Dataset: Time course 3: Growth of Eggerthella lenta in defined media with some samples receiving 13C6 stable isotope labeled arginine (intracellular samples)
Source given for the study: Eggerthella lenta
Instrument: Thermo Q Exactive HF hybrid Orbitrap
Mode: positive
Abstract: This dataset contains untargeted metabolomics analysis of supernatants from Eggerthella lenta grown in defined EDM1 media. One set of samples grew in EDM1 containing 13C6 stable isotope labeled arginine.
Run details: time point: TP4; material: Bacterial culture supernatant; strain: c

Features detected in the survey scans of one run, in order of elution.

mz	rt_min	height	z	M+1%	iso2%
212.165	1.04	6.0e5	-	-	-
182.962	1.04	5.1e5	-	-	-
313.145	1.04	4.4e5	-	-	-
314.015	1.04	2.6e5	-	-	-
112.956	1.05	6.0e5	-	-	-
302.196	1.05	5.1e5	-	-	-
100.957	1.05	5.0e5	-	-	-
366.799	1.05	4.9e5	-	-	-
98.969	1.05	4.7e5	-	-	-
96.972	1.05	4.6e5	-	-	-
288.181	1.05	4.2e5	-	-	-
320.243	1.05	3.7e5	-	-	-
316.797	1.05	3.5e5	-	-	-
214.065	1.05	3.4e5	-	-	-
300.897	1.05	3.3e5	-	-	-
348.239	1.05	3.1e5	-	-	-
141.990	1.05	3.1e5	-	-	-
99.044	1.05	3.0e5	-	-	-
71.971	1.05	2.8e5	-	-	-
536.728	1.05	2.7e5	-	-	-
390.798	1.05	2.6e5	-	-	-
394.794	1.05	2.3e5	-	-	-
144.957	1.05	2.2e5	-	-	-
505.750	1.05	2.0e5	-	-	-
144.992	1.05	1.8e5	-	-	-
155.974	1.05	1.7e5	-	-	-
142.991	1.06	6.1e5	-	-	-
141.965	1.06	5.9e5	-	-	-
214.150	1.06	5.4e5	-	-	-
144.977	1.06	5.4e5	-	-	-
91.054	1.06	5.4e5	-	-	-
111.968	1.06	5.1e5	-	-	-
135.081	1.06	5.1e5	-	-	-
145.979	1.06	4.9e5	-	-	-
453.168	1.06	4.3e5	-	-	-
96.961	1.06	3.8e5	-	-	-
107.086	1.06	3.5e5	-	-	-
88.932	1.06	3.2e5	-	-	-
180.160	1.06	3.0e5	-	-	-
141.950	1.06	2.8e5	-	-	-
198.177	1.06	2.8e5	-	-	-
165.091	1.06	2.7e5	-	-	-
302.233	1.06	2.1e5	-	-	-
141.970	1.06	2.0e5	-	-	-
141.948	1.06	1.9e5	-	-	-
154.967	1.06	1.8e5	-	-	-
292.212	1.06	1.8e5	-	-	-
163.965	1.06	1.8e5	-	-	-
143.107	1.06	1.6e5	-	-	-
421.318	1.06	1.5e5	-	-	-
391.797	1.06	1.5e5	-	-	-
224.186	1.07	5.3e5	-	-	-
130.123	1.07	4.4e5	-	-	-
101.060	1.07	4.3e5	-	-	-
182.976	1.07	4.3e5	-	-	-
181.123	1.07	4.0e5	-	-	-
188.979	1.07	3.8e5	-	-	-
303.904	1.07	3.5e5	-	-	-
590.427	1.07	3.5e5	-	-	-
431.824	1.07	3.4e5	-	-	-
125.972	1.07	3.0e5	-	-	-
113.060	1.07	2.7e5	-	-	-
211.170	1.07	2.3e5	-	-	-
255.159	1.07	2.3e5	-	-	-
334.223	1.07	2.3e5	-	-	-
357.824	1.07	2.2e5	-	-	-
158.973	1.07	2.1e5	-	-	-
370.332	1.07	2.1e5	-	-	-
227.128	1.07	1.9e5	-	-	-
181.993	1.07	1.8e5	-	-	-
498.401	1.07	1.7e5	-	-	-
160.965	1.07	1.7e5	-	-	-
318.887	1.07	1.7e5	-	-	-
197.001	1.07	1.7e5	-	-	-
147.952	1.07	1.7e5	-	-	-
239.165	1.07	1.5e5	-	-	-
220.133	1.07	1.5e5	-	-	-
138.092	1.08	5.0e5	-	-	-
105.070	1.08	3.2e5	-	-	-
225.148	1.08	2.5e5	-	-	-
141.928	1.08	2.4e5	-	-	-
454.375	1.08	1.8e5	-	-	-
294.191	1.09	4.8e5	-	-	-
259.238	1.09	4.3e5	-	-	-
144.988	1.09	3.5e5	-	-	-
143.981	1.09	1.4e5	-	-	-
111.985	1.09	9.9e4	-	-	-
274.202	1.10	5.6e5	-	-	-
211.133	1.10	5.5e5	-	-	-
109.101	1.10	5.3e5	-	-	-
95.086	1.10	4.5e5	-	-	-
463.343	1.10	4.4e5	-	-	-
419.317	1.10	4.0e5	-	-	-
229.144	1.10	3.9e5	-	-	-
290.233	1.10	3.7e5	-	-	-
209.154	1.10	3.2e5	-	-	-
174.113	1.10	3.2e5	-	-	-
120.081	1.10	3.0e5	-	-	-
95.049	1.10	2.9e5	-	-	-
268.212	1.10	2.6e5	-	-	-
99.081	1.10	2.2e5	-	-	-
137.096	1.10	2.1e5	-	-	-
336.239	1.10	1.8e5	-	-	-
130.159	1.11	6.1e5	-	-	-
163.991	1.11	5.1e5	-	-	-
314.306	1.11	5.0e5	-	-	-
128.071	1.11	4.9e5	-	-	-
155.107	1.11	4.9e5	-	-	-
114.055	1.11	4.8e5	-	-	-
99.014	1.11	4.6e5	-	-	-
270.316	1.11	4.3e5	-	-	-
97.514	1.11	4.3e5	-	-	-
455.346	1.11	4.2e5	-	-	-
182.191	1.11	4.0e5	-	-	-
185.984	1.11	3.9e5	-	-	-
184.540	1.11	3.7e5	-	-	-
137.000	1.11	3.7e5	-	-	-
402.359	1.11	3.7e5	-	-	-
105.045	1.11	3.7e5	-	-	-
111.020	1.11	3.5e5	-	-	-
87.004	1.11	3.0e5	-	-	-
170.118	1.11	2.9e5	-	-	-
115.075	1.11	2.9e5	-	-	-
84.081	1.11	2.8e5	-	-	-
170.027	1.11	2.7e5	-	-	-
86.060	1.11	2.6e5	-	-	-
304.892	1.11	2.5e5	-	-	-
122.964	1.11	2.5e5	-	-	-
112.018	1.11	2.4e5	-	-	-
131.974	1.11	2.3e5	-	-	-
100.510	1.11	2.2e5	-	-	-
240.181	1.11	2.2e5	-	-	-
77.037	1.11	2.2e5	-	-	-
117.102	1.11	2.1e5	-	-	-
137.988	1.11	2.1e5	-	-	-
115.087	1.11	2.0e5	-	-	-
289.249	1.11	2.0e5	-	-	-
164.136	1.11	1.9e5	-	-	-
424.363	1.11	1.8e5	-	-	-
393.795	1.11	1.8e5	-	-	-
159.973	1.11	1.3e5	-	-	-
234.115	1.11	1.2e5	-	-	-
181.026	1.12	5.3e5	-	-	-
77.999	1.12	3.2e5	-	-	-
198.052	1.12	3.2e5	-	-	-
107.070	1.12	2.7e5	-	-	-
112.076	1.12	1.3e5	-	-	-
117.111	1.12	1.0e5	-	-	-
226.084	1.13	3.3e5	-	-	-
223.155	1.14	4.8e5	-	-	-
125.071	1.14	2.6e5	-	-	-
224.201	1.14	2.5e5	-	-	-
166.098	1.14	1.6e5	-	-	-
144.066	1.14	1.5e5	-	-	-
167.090	1.14	1.3e5	-	-	-
97.040	1.14	1.1e5	-	-	-
94.065	1.14	9.9e4	-	-	-
73.084	1.14	9.5e4	-	-	-
236.074	1.14	8.6e4	-	-	-
228.105	1.14	8.3e4	-	-	-
196.162	1.15	2.1e5	-	-	-
148.133	1.15	1.3e5	-	-	-
143.082	1.15	9.2e4	-	-	-
73.076	1.16	7.1e4	-	-	-
214.972	1.17	3.3e5	-	-	-
213.213	1.17	3.2e5	-	-	-
196.159	1.17	2.1e5	-	-	-
355.877	1.17	3.2e5	-	-	-
373.887	1.17	1.6e5	-	-	-
501.807	1.17	1.3e5	-	-	-
398.904	1.17	9.9e4	-	-	-
201.976	1.17	9.4e4	-	-	-
192.138	1.18	2.9e5	-	-	-
174.953	1.18	2.1e5	-	-	-
235.914	1.18	1.5e5	-	-	-
89.107	1.18	1.1e5	-	-	-
147.978	1.18	1.1e5	-	-	-
144.963	1.18	1.0e5	-	-	-
144.950	1.18	9.8e4	-	-	-
158.154	1.18	9.5e4	-	-	-
170.961	1.18	6.3e4	-	-	-
299.913	1.19	5.4e5	-	-	-
286.274	1.19	5.0e5	-	-	-
182.995	1.19	4.4e5	-	-	-
307.900	1.19	3.2e5	-	-	-
378.813	1.19	3.0e5	-	-	-
432.823	1.19	2.5e5	-	-	-
183.985	1.19	2.5e5	-	-	-
169.977	1.19	1.8e5	-	-	-
182.998	1.19	1.7e5	-	-	-
146.988	1.19	1.5e5	-	-	-
235.026	1.19	1.5e5	-	-	-
651.680	1.19	1.4e5	-	-	-
115.979	1.19	1.3e5	-	-	-
183.001	1.19	1.2e5	-	-	-
287.908	1.19	1.2e5	-	-	-
99.013	1.19	1.1e5	-	-	-
195.123	1.19	1.0e5	-	-	-
197.980	1.19	1.0e5	-	-	-
320.884	1.19	9.5e4	-	-	-
